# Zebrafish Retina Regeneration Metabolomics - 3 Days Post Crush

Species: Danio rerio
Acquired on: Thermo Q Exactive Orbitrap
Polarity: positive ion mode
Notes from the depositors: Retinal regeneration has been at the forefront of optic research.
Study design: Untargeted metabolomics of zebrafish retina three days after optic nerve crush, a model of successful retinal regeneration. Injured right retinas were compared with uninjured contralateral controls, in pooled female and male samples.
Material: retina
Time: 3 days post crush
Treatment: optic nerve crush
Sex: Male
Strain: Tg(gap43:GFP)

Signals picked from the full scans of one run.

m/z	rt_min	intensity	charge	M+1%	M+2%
267.038	8.35	2.1e5	-	-	-
311.146	8.35	1.9e5	-	-	-
156.086	8.35	1.8e5	-	-	-
319.999	8.35	1.6e5	-	-	-
298.017	8.35	1.4e5	-	-	-
390.045	8.35	1.3e5	-	-	-
438.088	8.35	1.2e5	-	-	-
200.041	8.37	1.2e6	1	8	-
245.056	8.37	9.3e5	1	9	-
161.165	8.37	7.2e5	-	-	-
373.068	8.37	4.1e5	1	17	-
251.160	8.37	3.6e5	-	-	-
303.177	8.37	3.3e5	-	-	-
164.008	8.37	2.3e5	-	-	-
142.948	8.37	2.1e5	-	-	-
270.119	8.37	2.0e5	-	-	-
290.146	8.37	1.9e5	-	-	-
138.066	8.37	1.8e5	-	-	-
156.059	8.37	1.8e5	-	-	-
206.055	8.37	1.7e5	-	-	-
383.105	8.37	1.4e5	-	-	-
185.990	8.37	1.3e5	-	-	-
333.128	8.39	2.8e5	-	-	-
289.162	8.39	2.4e5	-	-	-
194.033	8.39	1.4e5	-	-	-
156.129	8.40	2.1e5	-	-	-
275.171	8.42	2.0e5	-	-	-
234.145	8.42	1.4e5	-	-	-
179.991	8.44	3.0e5	-	-	-
170.066	8.44	1.7e5	-	-	-
224.052	8.46	1.6e6	1	7	15
152.036	8.46	1.4e6	1	10	7
111.010	8.46	1.4e6	-	-	-
241.999	8.46	9.9e5	1	22	25
129.020	8.46	9.8e5	1	8	-
169.046	8.46	7.5e5	1	14	15
82.014	8.46	5.0e5	1	11	11
265.015	8.46	4.2e5	1	19	27
146.030	8.46	4.1e5	1	14	12
82.538	8.46	3.7e5	-	-	-
